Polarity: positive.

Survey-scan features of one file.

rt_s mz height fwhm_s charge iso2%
452 137.968 6.1e0 2 - -
452 614.316 5.4e0 4 - -
452 213.881 3.0e0 6 - -
453 685.438 3.0e1 4 - -
453 1097.556 3.0e1 3 - -
453 133.102 2.3e1 7 - -
453 768.307 1.6e1 3 - -
453 995.415 8.1e0 4 - -
454 613.292 3.4e1 4 - -
454 426.182 2.2e1 5 - -
454 596.292 1.9e1 5 - -
454 171.104 1.9e1 5 - -
454 112.959 1.1e1 3 - -
454 257.231 1.0e1 3 - -
454 722.395 8.1e0 5 - -
454 267.072 3.1e1 7 - -
454 125.096 8.1e0 5 - -
455 183.141 8.1e0 5 - -
455 113.013 5.2e0 2 - -
456 367.152 3.1e1 7 - -
456 130.010 9.1e0 9 - -
456 211.170 5.7e0 4 - -
456 102.128 5.1e0 5 - -
456 171.992 1.3e1 5 - -
456 269.173 5.1e0 5 - -
457 111.987 1.7e1 3 - -
457 169.977 1.5e1 4 - -
457 241.880 1.4e1 6 - -
458 111.524 1.0e1 5 - -
459 273.080 3.1e1 6 - -
459 389.167 1.7e1 5 - -
459 597.303 1.2e1 3 - -
459 171.099 1.0e1 3 - -
459 133.103 3.0e1 4 - -
459 603.313 2.3e1 2 - -
459 111.080 7.1e0 3 - -
459 654.236 6.1e0 3 - -
459 241.182 4.1e0 3 - -
460 119.085 2.9e1 5 - -
460 652.224 8.1e0 3 - -
460 605.316 5.1e0 5 - -
460 270.083 2.8e1 5 - -
460 144.981 5.1e0 4 - -
461 268.075 3.3e1 5 - -
461 137.131 2.5e1 4 - -
461 140.994 6.9e0 6 - -
461 165.990 6.7e0 3 - -
462 141.965 3.9e1 3 - -
462 115.073 7.1e0 3 - -
463 105.068 7.1e0 4 - -
463 198.158 5.1e0 2 - -
463 547.143 4.1e0 4 - -
464 110.018 2.6e1 7 - -
464 143.954 1.5e1 4 - -
465 391.276 3.0e0 5 - -
465 114.970 1.4e1 5 - -
465 101.507 4.8e0 4 - -
466 139.990 1.5e1 4 - -
466 145.928 1.4e1 4 - -
466 101.002 3.0e0 4 - -
466 485.209 3.0e0 4 - -
466 110.516 7.1e0 5 - -
467 184.977 1.9e1 4 - -
467 102.506 5.1e0 3 - -
467 171.991 1.7e1 6 - -
467 113.014 1.1e1 9 - -
469 275.885 8.1e0 6 - -
469 154.990 2.1e1 13 - -
469 117.970 7.1e0 4 - -
469 553.363 3.0e0 5 - -
470 165.982 9.1e0 3 - -
470 111.984 2.4e1 10 - -
471 184.986 1.1e1 4 - -
471 159.967 1.3e1 3 - -
472 618.220 4.7e0 4 - -
472 126.960 8.1e0 3 - -
473 258.226 9.1e0 5 - -
473 140.960 5.1e0 2 - -
473 257.228 2.7e1 6 - -
473 143.961 1.4e1 7 - -
473 603.370 6.1e0 4 - -
474 568.328 4.2e1 5 - -
474 114.973 1.2e1 9 - -
474 514.285 6.7e0 5 - -
474 127.038 4.1e0 3 - -
474 607.307 2.2e1 7 - -
475 111.980 2.3e1 12 - -
475 547.290 2.2e1 4 - -
475 565.286 8.9e0 5 - -
475 273.218 8.1e0 5 - -
475 201.006 6.1e0 4 - -
475 139.988 1.3e1 6 - -
475 243.882 7.6e0 5 - -
475 131.969 5.1e0 3 - -
476 565.297 1.2e1 4 - -
476 140.997 8.8e0 8 - -
476 169.979 2.0e1 4 - -
478 550.303 3.2e1 6 - -
478 156.971 1.5e1 5 - -
479 638.231 3.5e1 6 - -
